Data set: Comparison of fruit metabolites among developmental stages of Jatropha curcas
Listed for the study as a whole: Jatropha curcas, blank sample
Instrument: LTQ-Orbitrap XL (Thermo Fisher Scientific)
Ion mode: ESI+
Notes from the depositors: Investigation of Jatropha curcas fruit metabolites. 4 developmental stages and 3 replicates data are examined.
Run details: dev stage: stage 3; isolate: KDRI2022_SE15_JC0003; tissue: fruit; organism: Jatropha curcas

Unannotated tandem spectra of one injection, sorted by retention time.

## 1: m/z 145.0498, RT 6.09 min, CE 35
- Mz 69.0289 Int 50
- Mz 71.0387 Int 33
- Mz 73.0788 Int 21
- Mz 85.0125 Int 404
- Mz 97.0124 Int 340
- Mz 99.0448 Int 193
- Mz 108.9950 Int 104
- Mz 126.9305 Int 999

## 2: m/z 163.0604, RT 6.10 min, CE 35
- Mz 84.9677 Int 102
- Mz 97.0116 Int 28
- Mz 99.1181 Int 25
- Mz 107.1342 Int 191
- Mz 115.0167 Int 41
- Mz 117.1053 Int 586
- Mz 119.0750 Int 30
- Mz 121.0666 Int 46
- Mz 127.0252 Int 142
- Mz 135.0198 Int 210
- Mz 144.9770 Int 999

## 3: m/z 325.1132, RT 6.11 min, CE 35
- Mz 97.1105 Int 30
- Mz 127.0094 Int 145
- Mz 145.0129 Int 283
- Mz 162.9349 Int 482
- Mz 216.9370 Int 24
- Mz 223.1240 Int 27
- Mz 247.0383 Int 41
- Mz 252.8956 Int 116
- Mz 257.8804 Int 32
- Mz 258.8267 Int 151
- Mz 270.9514 Int 426
- Mz 288.1772 Int 223
- Mz 288.9311 Int 999
- Mz 306.9037 Int 95

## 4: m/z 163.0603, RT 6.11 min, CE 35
- Mz 84.9965 Int 147
- Mz 89.1044 Int 24
- Mz 97.0845 Int 66
- Mz 102.9102 Int 27
- Mz 107.0911 Int 105
- Mz 115.0001 Int 29
- Mz 117.0097 Int 367
- Mz 127.0437 Int 156
- Mz 135.0214 Int 75
- Mz 144.9278 Int 999

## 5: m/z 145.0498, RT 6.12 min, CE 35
- Mz 69.0436 Int 51
- Mz 84.9936 Int 340
- Mz 97.0267 Int 320
- Mz 99.0285 Int 186
- Mz 109.0553 Int 97
- Mz 126.9802 Int 999

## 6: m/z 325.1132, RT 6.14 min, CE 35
- Mz 127.0546 Int 89
- Mz 145.0077 Int 145
- Mz 162.9338 Int 231
- Mz 199.0995 Int 23
- Mz 217.1244 Int 22
- Mz 223.0594 Int 25
- Mz 247.0500 Int 37
- Mz 253.0483 Int 110
- Mz 258.8844 Int 171
- Mz 271.0173 Int 344
- Mz 288.1625 Int 260
- Mz 288.9017 Int 999
- Mz 307.1599 Int 64

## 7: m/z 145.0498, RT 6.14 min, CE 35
- Mz 69.0359 Int 42
- Mz 71.0806 Int 23
- Mz 85.0201 Int 315
- Mz 97.0125 Int 258
- Mz 99.0152 Int 168
- Mz 108.9959 Int 74
- Mz 126.9536 Int 999
- Mz 128.0454 Int 23

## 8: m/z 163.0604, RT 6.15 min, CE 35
- Mz 85.0144 Int 147
- Mz 89.0759 Int 34
- Mz 97.0145 Int 56
- Mz 102.9833 Int 41
- Mz 107.0359 Int 121
- Mz 115.0566 Int 26
- Mz 117.0073 Int 394
- Mz 118.0798 Int 31
- Mz 126.9611 Int 136
- Mz 135.1138 Int 109
- Mz 144.9454 Int 999
- Mz 146.1219 Int 40

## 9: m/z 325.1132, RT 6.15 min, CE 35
- Mz 127.0581 Int 71
- Mz 144.9347 Int 115
- Mz 162.9246 Int 185
- Mz 216.8437 Int 32
- Mz 223.0146 Int 35
- Mz 247.0172 Int 41
- Mz 252.9944 Int 95
- Mz 258.1374 Int 50
- Mz 258.8993 Int 132
- Mz 271.0333 Int 297
- Mz 288.2560 Int 226
- Mz 288.9257 Int 999
- Mz 289.9456 Int 42
- Mz 306.9311 Int 87

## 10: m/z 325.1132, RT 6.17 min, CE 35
- Mz 127.0690 Int 89
- Mz 144.9955 Int 135
- Mz 162.9622 Int 161
- Mz 199.0670 Int 22
- Mz 216.9472 Int 31
- Mz 223.0463 Int 39
- Mz 247.1038 Int 45
- Mz 252.9648 Int 115
- Mz 258.8307 Int 197
- Mz 270.9606 Int 347
- Mz 288.1635 Int 283
- Mz 288.9007 Int 999
- Mz 307.1106 Int 70

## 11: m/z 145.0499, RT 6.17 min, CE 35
- Mz 71.0425 Int 23
- Mz 73.0470 Int 22
- Mz 85.0060 Int 271
- Mz 97.0537 Int 212
- Mz 99.0182 Int 177
- Mz 108.9845 Int 63
- Mz 126.9902 Int 999
- Mz 128.0501 Int 20

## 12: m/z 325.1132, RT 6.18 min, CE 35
- Mz 127.0263 Int 76
- Mz 144.9290 Int 107
- Mz 162.9337 Int 183
- Mz 216.9907 Int 35
- Mz 223.1264 Int 25
- Mz 247.1393 Int 42
- Mz 252.9688 Int 113
- Mz 258.7677 Int 176
- Mz 271.0216 Int 308
- Mz 272.0872 Int 23
- Mz 288.1432 Int 290
- Mz 288.9219 Int 999
- Mz 289.9066 Int 53
- Mz 306.9254 Int 78

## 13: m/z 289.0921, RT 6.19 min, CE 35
- Mz 127.0495 Int 482
- Mz 145.0577 Int 210
- Mz 163.0255 Int 155
- Mz 181.1030 Int 71
- Mz 199.0439 Int 73
- Mz 207.0740 Int 69
- Mz 211.0426 Int 166
- Mz 223.0188 Int 204
- Mz 225.1047 Int 94
- Mz 240.9699 Int 76
- Mz 243.0513 Int 126
- Mz 252.9713 Int 916
- Mz 261.0563 Int 68
- Mz 271.0614 Int 999

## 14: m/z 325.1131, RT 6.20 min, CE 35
- Mz 127.0071 Int 87
- Mz 145.1116 Int 111
- Mz 162.9283 Int 199
- Mz 217.0840 Int 27
- Mz 223.1947 Int 26
- Mz 247.0350 Int 49
- Mz 252.9879 Int 120
- Mz 258.7977 Int 190
- Mz 270.9814 Int 321
- Mz 288.1586 Int 300
- Mz 288.9731 Int 999
- Mz 307.0974 Int 73

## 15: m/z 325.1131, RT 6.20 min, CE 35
- Mz 127.0054 Int 60
- Mz 144.9204 Int 80
- Mz 162.9658 Int 123
- Mz 216.8793 Int 26
- Mz 222.9008 Int 27
- Mz 247.0573 Int 37
- Mz 252.9637 Int 89
- Mz 258.7688 Int 145
- Mz 270.9920 Int 260
- Mz 288.7936 Int 999
- Mz 289.9598 Int 41
- Mz 306.9805 Int 60

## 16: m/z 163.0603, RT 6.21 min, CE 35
- Mz 85.0230 Int 121
- Mz 89.1142 Int 61
- Mz 97.1164 Int 74
- Mz 103.1363 Int 61
- Mz 107.0086 Int 245
- Mz 114.0645 Int 48
- Mz 114.9968 Int 54
- Mz 117.0483 Int 513
- Mz 118.0938 Int 97
- Mz 127.0219 Int 217
- Mz 135.1553 Int 203
- Mz 144.1488 Int 256
- Mz 145.0583 Int 999
- Mz 146.1411 Int 120

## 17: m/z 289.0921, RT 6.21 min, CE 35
- Mz 127.0902 Int 424
- Mz 145.0067 Int 196
- Mz 162.9719 Int 159
- Mz 165.0972 Int 65
- Mz 181.0834 Int 73
- Mz 199.0997 Int 81
- Mz 207.0092 Int 77
- Mz 211.0726 Int 182
- Mz 223.0427 Int 201
- Mz 225.0582 Int 102
- Mz 241.0779 Int 75
- Mz 243.0962 Int 121
- Mz 252.9808 Int 925
- Mz 271.0019 Int 999

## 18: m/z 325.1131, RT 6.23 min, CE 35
- Mz 127.0426 Int 67
- Mz 144.9500 Int 112
- Mz 162.9825 Int 164
- Mz 216.9873 Int 29
- Mz 222.9688 Int 39
- Mz 229.1111 Int 20
- Mz 247.1094 Int 38
- Mz 253.0284 Int 106
- Mz 258.8033 Int 164
- Mz 271.0501 Int 289
- Mz 288.1760 Int 188
- Mz 288.8989 Int 999
- Mz 306.9611 Int 82

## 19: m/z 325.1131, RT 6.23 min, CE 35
- Mz 127.0483 Int 64
- Mz 145.0308 Int 100
- Mz 163.1101 Int 125
- Mz 217.0072 Int 32
- Mz 222.8923 Int 29
- Mz 247.0614 Int 38
- Mz 252.9655 Int 104
- Mz 270.9533 Int 284
- Mz 288.0587 Int 149
- Mz 288.8383 Int 999
- Mz 289.7916 Int 32
- Mz 306.9145 Int 71

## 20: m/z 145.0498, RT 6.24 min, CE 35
- Mz 69.0593 Int 30
- Mz 72.9908 Int 27
- Mz 85.0104 Int 240
- Mz 97.0259 Int 181
- Mz 99.0492 Int 171
- Mz 109.1123 Int 54
- Mz 127.0044 Int 999
- Mz 128.1164 Int 24

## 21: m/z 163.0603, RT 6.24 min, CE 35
- Mz 79.1148 Int 57
- Mz 85.0330 Int 61
- Mz 89.0806 Int 87
- Mz 93.0445 Int 37
- Mz 101.0877 Int 28
- Mz 103.1035 Int 27
- Mz 107.1269 Int 542
- Mz 109.0886 Int 33
- Mz 116.9792 Int 583
- Mz 119.1252 Int 31
- Mz 121.1356 Int 114
- Mz 126.9919 Int 96
- Mz 135.0636 Int 741
- Mz 145.0324 Int 999

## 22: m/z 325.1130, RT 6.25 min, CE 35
- Mz 127.0571 Int 70
- Mz 145.1596 Int 89
- Mz 162.9281 Int 157
- Mz 216.9768 Int 32
- Mz 222.9111 Int 34
- Mz 247.1243 Int 32
- Mz 252.9855 Int 104
- Mz 258.8466 Int 162
- Mz 270.9988 Int 300
- Mz 288.0281 Int 174
- Mz 288.8508 Int 999
- Mz 306.9224 Int 75

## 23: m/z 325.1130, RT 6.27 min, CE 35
- Mz 127.0660 Int 79
- Mz 144.9661 Int 109
- Mz 162.8843 Int 174
- Mz 216.9636 Int 28
- Mz 222.9588 Int 34
- Mz 229.0387 Int 20
- Mz 247.0846 Int 43
- Mz 253.0215 Int 106
- Mz 258.7465 Int 206
- Mz 270.9888 Int 325
- Mz 288.2880 Int 377
- Mz 288.9319 Int 999
- Mz 289.9838 Int 57
- Mz 306.9310 Int 90

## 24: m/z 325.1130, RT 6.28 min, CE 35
- Mz 127.0405 Int 72
- Mz 145.0298 Int 106
- Mz 163.1337 Int 115
- Mz 216.9034 Int 23
- Mz 223.0743 Int 30
- Mz 247.0582 Int 41
- Mz 252.9937 Int 100
- Mz 258.8415 Int 144
- Mz 271.0645 Int 243
- Mz 287.1702 Int 22
- Mz 288.0053 Int 76
- Mz 288.8375 Int 999
- Mz 307.1101 Int 60

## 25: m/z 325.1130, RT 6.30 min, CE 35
- Mz 127.1551 Int 36
- Mz 128.1173 Int 34
- Mz 144.9235 Int 67
- Mz 146.0269 Int 37
- Mz 162.9094 Int 85
- Mz 164.0641 Int 65
- Mz 254.0470 Int 84
- Mz 258.9992 Int 55
- Mz 259.9595 Int 132
- Mz 272.0910 Int 235
- Mz 282.0730 Int 45
- Mz 288.9907 Int 183
- Mz 289.8438 Int 999
- Mz 308.0873 Int 106

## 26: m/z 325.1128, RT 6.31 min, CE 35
- Mz 127.1176 Int 94
- Mz 145.0121 Int 137
- Mz 163.0011 Int 210
- Mz 216.9585 Int 28
- Mz 223.0005 Int 41
- Mz 229.1462 Int 24
- Mz 247.1241 Int 45
- Mz 253.0137 Int 120
- Mz 257.8491 Int 26
- Mz 258.7890 Int 179
- Mz 270.9995 Int 361
- Mz 288.2541 Int 359
- Mz 288.9354 Int 999
- Mz 307.0436 Int 89

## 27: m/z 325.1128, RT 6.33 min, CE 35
- Mz 144.8830 Int 92
- Mz 162.9219 Int 256
- Mz 164.0541 Int 105
- Mz 254.0333 Int 98
- Mz 259.0447 Int 110
- Mz 259.9716 Int 92
- Mz 271.0547 Int 277
- Mz 272.1375 Int 264
- Mz 282.0561 Int 91
- Mz 288.0709 Int 190
- Mz 288.8744 Int 826
- Mz 289.9089 Int 999
- Mz 307.0375 Int 136
- Mz 308.0465 Int 160

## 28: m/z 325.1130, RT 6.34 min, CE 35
- Mz 127.1019 Int 79
- Mz 144.9805 Int 144
- Mz 162.9202 Int 215
- Mz 216.9538 Int 25
- Mz 222.9441 Int 32
- Mz 229.0294 Int 22
- Mz 247.0551 Int 38
- Mz 253.0270 Int 110
- Mz 257.9421 Int 33
- Mz 258.8466 Int 145
- Mz 270.9971 Int 330
- Mz 288.1361 Int 198
- Mz 288.8871 Int 999
- Mz 306.9079 Int 83

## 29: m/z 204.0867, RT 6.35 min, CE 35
- Mz 70.0523 Int 38
- Mz 102.0716 Int 41
- Mz 114.0483 Int 532
- Mz 115.1390 Int 38
- Mz 125.9727 Int 38
- Mz 156.1176 Int 20
- Mz 158.0506 Int 999
- Mz 159.1402 Int 79
- Mz 168.0259 Int 57
- Mz 186.1082 Int 69

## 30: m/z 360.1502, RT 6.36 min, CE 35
- Mz 127.0735 Int 37
- Mz 144.9929 Int 39
- Mz 163.0222 Int 59
- Mz 180.0818 Int 71
- Mz 198.1350 Int 56
- Mz 258.9846 Int 27
- Mz 288.3466 Int 32
- Mz 289.0696 Int 131
- Mz 306.1744 Int 25
- Mz 306.9832 Int 72
- Mz 324.1790 Int 279
- Mz 324.8927 Int 999
- Mz 341.3857 Int 30
- Mz 342.7602 Int 510

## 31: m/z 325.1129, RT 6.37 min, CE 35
- Mz 97.1290 Int 23
- Mz 127.0689 Int 112
- Mz 144.9872 Int 174
- Mz 162.9308 Int 274
- Mz 216.9879 Int 27
- Mz 223.0072 Int 29
- Mz 247.1863 Int 36
- Mz 253.0076 Int 106
- Mz 258.8085 Int 158
- Mz 271.0156 Int 331
- Mz 288.0226 Int 153
- Mz 288.8647 Int 999
- Mz 307.1342 Int 81

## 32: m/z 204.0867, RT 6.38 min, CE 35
- Mz 70.0468 Int 43
- Mz 96.0931 Int 23
- Mz 102.0247 Int 41
- Mz 103.0737 Int 22
- Mz 114.0504 Int 547
- Mz 115.1028 Int 36
- Mz 126.0731 Int 68
- Mz 138.1188 Int 41
- Mz 144.0106 Int 33
- Mz 156.0884 Int 23
- Mz 158.0395 Int 999
- Mz 159.1964 Int 81
- Mz 168.0151 Int 100
- Mz 186.0654 Int 106

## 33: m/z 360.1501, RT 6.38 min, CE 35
- Mz 127.1155 Int 28
- Mz 145.0477 Int 30
- Mz 163.0332 Int 52
- Mz 180.0818 Int 64
- Mz 198.1166 Int 60
- Mz 258.8408 Int 38
- Mz 276.8547 Int 55
- Mz 288.3160 Int 29
- Mz 288.9752 Int 126
- Mz 306.2309 Int 29
- Mz 307.0491 Int 90
- Mz 324.0903 Int 181
- Mz 324.8376 Int 999
- Mz 342.7199 Int 640

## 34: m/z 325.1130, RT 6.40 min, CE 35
- Mz 97.0009 Int 28
- Mz 127.0876 Int 140
- Mz 145.0198 Int 211
- Mz 162.9783 Int 301
- Mz 217.0366 Int 24
- Mz 223.1790 Int 25
- Mz 247.0986 Int 44
- Mz 253.0263 Int 106
- Mz 258.8260 Int 168
- Mz 270.9977 Int 287
- Mz 287.3400 Int 42
- Mz 288.1584 Int 141
- Mz 288.8522 Int 999
- Mz 306.9004 Int 95

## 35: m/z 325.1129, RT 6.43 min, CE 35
- Mz 97.0235 Int 34
- Mz 127.1450 Int 176
- Mz 144.9809 Int 279
- Mz 163.0943 Int 352
- Mz 217.0496 Int 31
- Mz 223.1388 Int 28
- Mz 246.9273 Int 51
- Mz 252.9958 Int 118
- Mz 258.8926 Int 193
- Mz 271.0720 Int 393
- Mz 287.2934 Int 28
- Mz 288.3339 Int 315
- Mz 288.9463 Int 999
- Mz 307.0040 Int 109

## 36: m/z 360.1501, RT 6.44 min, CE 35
- Mz 127.1425 Int 33
- Mz 145.0109 Int 32
- Mz 163.1020 Int 34
- Mz 180.0809 Int 61
- Mz 198.1456 Int 63
- Mz 258.9596 Int 36
- Mz 276.8449 Int 36
- Mz 288.8819 Int 149
- Mz 306.9454 Int 116
- Mz 323.0826 Int 27
- Mz 324.1360 Int 217
- Mz 324.7924 Int 999
- Mz 342.0080 Int 125
- Mz 342.7704 Int 656

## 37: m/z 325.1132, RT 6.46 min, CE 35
- Mz 97.1203 Int 30
- Mz 127.0030 Int 120
- Mz 144.9546 Int 199
- Mz 163.0622 Int 260
- Mz 223.0295 Int 24
- Mz 247.1079 Int 40
- Mz 253.0557 Int 77
- Mz 259.1262 Int 76
- Mz 270.9748 Int 289
- Mz 287.2298 Int 29
- Mz 288.7632 Int 999
- Mz 306.8941 Int 74

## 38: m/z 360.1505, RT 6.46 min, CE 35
- Mz 127.1222 Int 27
- Mz 144.9574 Int 25
- Mz 163.1425 Int 32
- Mz 180.0479 Int 60
- Mz 198.1555 Int 46
- Mz 258.9124 Int 29
- Mz 276.8218 Int 34
- Mz 288.2661 Int 23
- Mz 288.9470 Int 118
- Mz 306.1143 Int 26
- Mz 306.8652 Int 89
- Mz 324.7470 Int 999
- Mz 341.9140 Int 97
- Mz 342.8224 Int 604

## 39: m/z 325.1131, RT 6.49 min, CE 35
- Mz 97.0164 Int 30
- Mz 127.1101 Int 138
- Mz 145.0697 Int 225
- Mz 162.9817 Int 353
- Mz 223.0728 Int 21
- Mz 229.0164 Int 23
- Mz 246.9787 Int 42
- Mz 253.0371 Int 87
- Mz 258.7722 Int 158
- Mz 270.9787 Int 316
- Mz 287.0199 Int 20
- Mz 287.9229 Int 91
- Mz 288.9454 Int 999
- Mz 307.1205 Int 84

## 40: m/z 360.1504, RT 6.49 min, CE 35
- Mz 127.1117 Int 32
- Mz 144.9734 Int 34
- Mz 162.9968 Int 48
- Mz 180.0151 Int 66
- Mz 198.1236 Int 54
- Mz 258.9638 Int 32
- Mz 276.8719 Int 59
- Mz 288.2012 Int 33
- Mz 289.0253 Int 130
- Mz 306.9259 Int 108
- Mz 324.1113 Int 192
- Mz 324.9067 Int 999
- Mz 341.8971 Int 143
- Mz 342.7337 Int 675

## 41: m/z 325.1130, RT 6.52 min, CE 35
- Mz 109.1212 Int 24
- Mz 127.0026 Int 162
- Mz 144.9300 Int 258
- Mz 162.8838 Int 391
- Mz 216.9231 Int 23
- Mz 222.9013 Int 33
- Mz 247.1642 Int 29
- Mz 253.1372 Int 74
- Mz 258.8551 Int 148
- Mz 270.9356 Int 346
- Mz 288.0247 Int 171
- Mz 288.9243 Int 999
- Mz 306.9092 Int 97

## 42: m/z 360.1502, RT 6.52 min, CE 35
- Mz 145.0853 Int 30
- Mz 162.9871 Int 37
- Mz 180.0249 Int 51
- Mz 198.1344 Int 54
- Mz 258.8883 Int 31
- Mz 276.8654 Int 40
- Mz 288.3250 Int 22
- Mz 288.9860 Int 116
- Mz 306.2238 Int 37
- Mz 306.9327 Int 82
- Mz 324.7379 Int 999
- Mz 342.6902 Int 656

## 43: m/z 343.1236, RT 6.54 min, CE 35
- Mz 127.0392 Int 29
- Mz 144.8734 Int 29
- Mz 162.9742 Int 46
- Mz 258.9615 Int 20
- Mz 259.9457 Int 25
- Mz 272.1287 Int 35
- Mz 288.8539 Int 136
- Mz 289.9139 Int 172
- Mz 297.1712 Int 22
- Mz 324.3686 Int 386
- Mz 325.0536 Int 999
- Mz 325.9797 Int 394

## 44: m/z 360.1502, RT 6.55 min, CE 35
- Mz 127.0414 Int 31
- Mz 144.9396 Int 28
- Mz 163.0156 Int 38
- Mz 180.0801 Int 57
- Mz 198.1805 Int 50
- Mz 288.8561 Int 159
- Mz 306.2189 Int 25
- Mz 306.9294 Int 97
- Mz 324.0468 Int 205
- Mz 324.8150 Int 999
- Mz 342.0218 Int 171
- Mz 342.7638 Int 610

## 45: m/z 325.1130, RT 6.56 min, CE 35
- Mz 97.1045 Int 53
- Mz 109.0006 Int 27
- Mz 127.0056 Int 189
- Mz 145.0978 Int 282
- Mz 162.8852 Int 488
- Mz 217.0134 Int 24
- Mz 223.1581 Int 22
- Mz 247.1490 Int 43
- Mz 252.9632 Int 109
- Mz 258.9761 Int 143
- Mz 270.9511 Int 372
- Mz 288.2396 Int 227
- Mz 289.0186 Int 999
- Mz 306.9834 Int 101

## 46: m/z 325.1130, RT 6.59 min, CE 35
- Mz 97.1040 Int 54
- Mz 112.0485 Int 48
- Mz 127.1042 Int 265
- Mz 144.9690 Int 432
- Mz 162.9803 Int 713
- Mz 222.9930 Int 33
- Mz 247.0213 Int 59
- Mz 252.9552 Int 133
- Mz 258.2429 Int 80
- Mz 259.0146 Int 156
- Mz 271.0441 Int 473
- Mz 288.2727 Int 423
- Mz 288.9038 Int 999
- Mz 307.0954 Int 151

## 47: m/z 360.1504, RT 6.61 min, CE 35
- Mz 126.9987 Int 22
- Mz 144.9095 Int 29
- Mz 162.8957 Int 44
- Mz 180.0352 Int 56
- Mz 198.1412 Int 54
- Mz 258.7875 Int 28
- Mz 276.8177 Int 42
- Mz 288.8031 Int 120
- Mz 306.8302 Int 85
- Mz 324.0143 Int 133
- Mz 324.8222 Int 999
- Mz 341.8777 Int 104
- Mz 342.7192 Int 666

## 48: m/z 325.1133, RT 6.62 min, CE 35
- Mz 97.0629 Int 48
- Mz 108.9957 Int 30
- Mz 112.1435 Int 34
- Mz 127.1177 Int 199
- Mz 144.9401 Int 355
- Mz 162.9578 Int 622
- Mz 247.0805 Int 43
- Mz 253.0698 Int 77
- Mz 258.1183 Int 33
- Mz 258.9635 Int 125
- Mz 271.0085 Int 395
- Mz 288.8058 Int 999
- Mz 306.9172 Int 119

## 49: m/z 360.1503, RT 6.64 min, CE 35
- Mz 127.0554 Int 22
- Mz 145.1382 Int 20
- Mz 162.9031 Int 43
- Mz 180.0555 Int 68
- Mz 198.1747 Int 52
- Mz 258.8649 Int 29
- Mz 276.8892 Int 33
- Mz 288.0830 Int 20
- Mz 288.9406 Int 109
- Mz 306.9589 Int 61
- Mz 323.9088 Int 153
- Mz 324.8158 Int 999
- Mz 341.9068 Int 178
- Mz 342.7538 Int 705

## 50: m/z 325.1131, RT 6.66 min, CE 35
- Mz 97.0956 Int 74
- Mz 109.0954 Int 42
- Mz 112.1361 Int 48
- Mz 127.1163 Int 273
- Mz 145.0212 Int 574
- Mz 162.9793 Int 999
- Mz 247.0066 Int 72
- Mz 252.8961 Int 132
- Mz 258.7452 Int 160
- Mz 270.9435 Int 590
- Mz 288.3148 Int 366
- Mz 289.0014 Int 979
- Mz 307.0536 Int 134
- Mz 315.1559 Int 213

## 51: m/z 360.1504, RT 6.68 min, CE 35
- Mz 127.0214 Int 28
- Mz 163.0869 Int 37
- Mz 180.0854 Int 66
- Mz 198.0952 Int 45
- Mz 276.8445 Int 43
- Mz 289.0634 Int 84
- Mz 306.9151 Int 65
- Mz 323.9873 Int 120
- Mz 324.8209 Int 999
- Mz 341.1477 Int 28
- Mz 341.9041 Int 86
- Mz 342.7097 Int 763

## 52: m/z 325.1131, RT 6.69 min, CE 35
- Mz 97.0220 Int 60
- Mz 127.0203 Int 243
- Mz 144.9547 Int 440
- Mz 162.9303 Int 806
- Mz 228.1765 Int 43
- Mz 246.9699 Int 56
- Mz 252.9625 Int 94
- Mz 258.9327 Int 147
- Mz 270.9274 Int 466
- Mz 288.0699 Int 97
- Mz 288.9234 Int 999
- Mz 306.2784 Int 42
- Mz 306.9933 Int 130
- Mz 315.1258 Int 373

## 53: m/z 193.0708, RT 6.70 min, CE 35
- Mz 128.9625 Int 55
- Mz 139.0794 Int 52
- Mz 146.9390 Int 999
- Mz 156.9169 Int 769
- Mz 164.9482 Int 66
- Mz 174.9316 Int 140

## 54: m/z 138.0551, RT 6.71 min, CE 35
- Mz 81.1169 Int 86
- Mz 83.0402 Int 62
- Mz 92.0913 Int 101
- Mz 93.0970 Int 57
- Mz 94.1257 Int 127
- Mz 95.1079 Int 391
- Mz 101.0301 Int 460
- Mz 102.1223 Int 37
- Mz 109.0906 Int 26
- Mz 111.1074 Int 338
- Mz 118.9327 Int 999
- Mz 120.1478 Int 172
- Mz 121.0678 Int 116

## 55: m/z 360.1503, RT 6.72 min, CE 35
- Mz 127.1607 Int 33
- Mz 144.9917 Int 22
- Mz 163.0410 Int 39
- Mz 180.0553 Int 60
- Mz 198.2075 Int 56
- Mz 258.9480 Int 25
- Mz 276.8578 Int 55
- Mz 288.2209 Int 22
- Mz 288.9194 Int 106
- Mz 306.8516 Int 83
- Mz 324.0489 Int 197
- Mz 324.8861 Int 999
- Mz 341.4160 Int 48
- Mz 342.6590 Int 775

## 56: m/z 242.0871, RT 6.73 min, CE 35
- Mz 188.9372 Int 172
- Mz 206.9127 Int 148
- Mz 224.0163 Int 999
- Mz 224.8680 Int 315

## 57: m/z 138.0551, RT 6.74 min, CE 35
- Mz 92.0342 Int 488
- Mz 94.0139 Int 767
- Mz 95.0292 Int 438
- Mz 101.1254 Int 902
- Mz 109.0025 Int 134
- Mz 110.1169 Int 104
- Mz 111.0047 Int 357
- Mz 119.0882 Int 999
- Mz 120.1240 Int 204
- Mz 121.0438 Int 333
- Mz 129.0188 Int 65

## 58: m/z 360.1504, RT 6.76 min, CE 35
- Mz 127.0029 Int 27
- Mz 144.9671 Int 26
- Mz 163.0600 Int 41
- Mz 180.1060 Int 67
- Mz 198.2363 Int 53
- Mz 258.9648 Int 31
- Mz 276.8189 Int 55
- Mz 288.2648 Int 25
- Mz 289.0102 Int 114
- Mz 306.7670 Int 117
- Mz 324.0380 Int 207
- Mz 324.8271 Int 999
- Mz 341.8431 Int 57
- Mz 342.6956 Int 724

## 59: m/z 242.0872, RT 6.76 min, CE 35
- Mz 189.1219 Int 148
- Mz 206.8591 Int 147
- Mz 224.0557 Int 999
- Mz 224.9963 Int 306

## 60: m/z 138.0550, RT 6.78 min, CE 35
- Mz 57.0486 Int 185
- Mz 66.9811 Int 181
- Mz 69.0654 Int 45
- Mz 80.9658 Int 344
- Mz 92.0086 Int 868
- Mz 93.9990 Int 723
- Mz 95.1025 Int 330
- Mz 96.1175 Int 113
- Mz 96.8894 Int 64
- Mz 98.0784 Int 34
- Mz 100.9778 Int 348
- Mz 118.8839 Int 999
- Mz 120.0366 Int 204
